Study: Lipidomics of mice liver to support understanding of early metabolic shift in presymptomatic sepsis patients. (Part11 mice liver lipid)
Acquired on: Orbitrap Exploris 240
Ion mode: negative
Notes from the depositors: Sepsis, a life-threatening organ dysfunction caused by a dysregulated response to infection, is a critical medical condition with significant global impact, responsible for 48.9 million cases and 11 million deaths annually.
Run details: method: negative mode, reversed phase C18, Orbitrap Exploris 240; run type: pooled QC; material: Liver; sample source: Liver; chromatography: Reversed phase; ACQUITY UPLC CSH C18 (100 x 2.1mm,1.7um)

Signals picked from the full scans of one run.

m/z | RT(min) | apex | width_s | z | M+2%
596.009 | 1.42 | 3.7e6 | 8 | 1 | -
509.100 | 1.42 | 2.8e6 | 3 | 1 | 25
977.151 | 1.42 | 2.8e6 | 5 | 1 | 57
497.093 | 1.42 | 2.2e6 | 5 | 1 | 50
507.121 | 1.42 | 2.0e6 | 4 | 1 | 18
993.202 | 1.43 | 4.8e6 | 5 | 1 | 78
585.981 | 1.44 | 2.5e6 | 8 | 1 | 85
598.008 | 1.45 | 2.0e6 | 8 | 1 | 20
478.294 | 1.49 | 4.0e6 | 4 | 1 | 4
563.033 | 1.52 | 1.8e6 | 5 | 1 | 29
683.057 | 1.67 | 3.4e6 | 4 | 1 | 36
567.088 | 1.67 | 2.6e6 | 3 | 1 | 33
473.073 | 1.79 | 5.7e6 | 4 | 1 | 15
637.052 | 1.87 | 2.7e6 | 5 | 1 | 32
568.362 | 1.90 | 6.5e6 | 5 | 1 | 7
206.973 | 1.90 | 3.5e6 | 29 | 1 | 2
299.026 | 1.98 | 2.6e6 | 4 | - | -
371.065 | 1.98 | 1.8e6 | 4 | - | -
571.111 | 1.99 | 5.4e6 | 6 | 1 | 63
1141.239 | 1.99 | 4.9e6 | 6 | 1 | 87
239.060 | 2.00 | 1.3e8 | 4 | - | -
223.028 | 2.00 | 8.3e7 | 4 | - | -
313.078 | 2.00 | 6.1e7 | 4 | 1 | 14
651.104 | 2.00 | 4.7e7 | 8 | 1 | 36
581.140 | 2.00 | 2.6e7 | 4 | 1 | 34
240.059 | 2.00 | 1.9e7 | 4 | 1 | 6
241.056 | 2.00 | 1.4e7 | 4 | - | -
480.309 | 2.00 | 1.2e7 | 4 | 1 | 6
224.027 | 2.00 | 1.1e7 | 4 | 1 | 7
297.047 | 2.00 | 8.7e6 | 4 | - | -
225.025 | 2.00 | 8.0e6 | 5 | - | -
202.079 | 2.00 | 5.7e6 | 5 | 1 | -
661.997 | 2.00 | 2.6e6 | 10 | - | -
1124.188 | 2.00 | 2.5e6 | 6 | 1 | 92
701.086 | 2.00 | 2.1e6 | 7 | 1 | 49
561.131 | 2.00 | 2.0e6 | 5 | 1 | 34
298.046 | 2.00 | 1.8e6 | 4 | - | -
680.057 | 2.01 | 2.5e6 | 7 | 1 | 35
327.233 | 2.02 | 2.2e6 | 3 | 1 | -
670.028 | 2.04 | 2.9e6 | 10 | - | -
